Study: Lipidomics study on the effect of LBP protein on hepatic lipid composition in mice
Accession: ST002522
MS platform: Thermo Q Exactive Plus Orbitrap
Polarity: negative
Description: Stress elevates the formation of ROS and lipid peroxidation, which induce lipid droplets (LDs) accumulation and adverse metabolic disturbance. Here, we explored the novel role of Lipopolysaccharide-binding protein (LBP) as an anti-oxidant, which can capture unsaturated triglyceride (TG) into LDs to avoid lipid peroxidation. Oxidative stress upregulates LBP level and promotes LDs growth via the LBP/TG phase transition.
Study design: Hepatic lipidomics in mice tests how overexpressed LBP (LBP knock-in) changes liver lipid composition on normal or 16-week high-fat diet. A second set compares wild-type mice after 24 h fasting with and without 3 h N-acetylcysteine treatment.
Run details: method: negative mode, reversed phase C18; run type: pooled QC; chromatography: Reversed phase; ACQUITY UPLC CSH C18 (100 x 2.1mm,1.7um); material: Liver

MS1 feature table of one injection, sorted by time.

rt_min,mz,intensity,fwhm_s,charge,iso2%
14.39,640.8375,8.8e4,39,-,-
14.39,624.8652,8.8e4,41,-,-
14.41,710.6264,5.7e5,7,1,-
14.41,700.5956,2.3e5,7,1,-
14.41,578.8658,2.1e5,54,-,-
14.41,301.5413,1.9e5,8,-,-
14.41,436.8750,1.5e5,88,-,-
14.41,452.8455,1.0e5,58,-,-
14.41,300.9001,9.5e4,48,-,-
14.41,708.8244,9.2e4,40,-,-
14.41,401.9230,9.0e4,50,-,-
14.41,333.9359,8.5e4,33,-,-
14.44,792.5333,2.9e5,8,1,-
14.44,916.6967,2.0e5,8,1,-
14.44,504.8619,1.3e5,55,-,-
14.44,786.6341,1.1e5,11,-,-
14.46,706.6323,3.5e5,7,-,-
14.46,750.5224,2.9e5,7,1,-
14.46,1004.7650,2.2e5,7,1,-
14.46,696.6038,1.8e5,8,-,-
14.46,966.7116,1.4e5,7,-,-
14.46,443.8626,8.2e4,41,-,-
14.50,749.5107,1.2e5,7,-,-
14.50,682.5889,1.1e5,8,-,-
14.50,767.5393,1.1e5,7,-,-
14.50,229.8724,9.5e4,26,-,-
14.50,860.6895,8.4e4,15,-,-
14.50,854.5872,8.3e4,7,-,-
14.53,887.7184,5.1e5,7,1,14
14.53,211.8809,1.8e5,23,-,-
14.53,1030.7803,1.2e5,8,1,-
14.55,262.8781,1.8e5,15,-,-
14.55,955.7051,1.4e5,8,1,-
14.55,884.7341,8.9e4,5,-,-
14.57,276.7974,3.5e5,22,-,-
14.57,380.7116,2.3e5,23,-,-
14.60,219.8435,8.3e4,22,-,-
14.62,384.8595,1.8e5,97,-,-
14.62,239.9476,8.8e4,21,-,-
14.64,760.5440,3.3e5,6,-,-
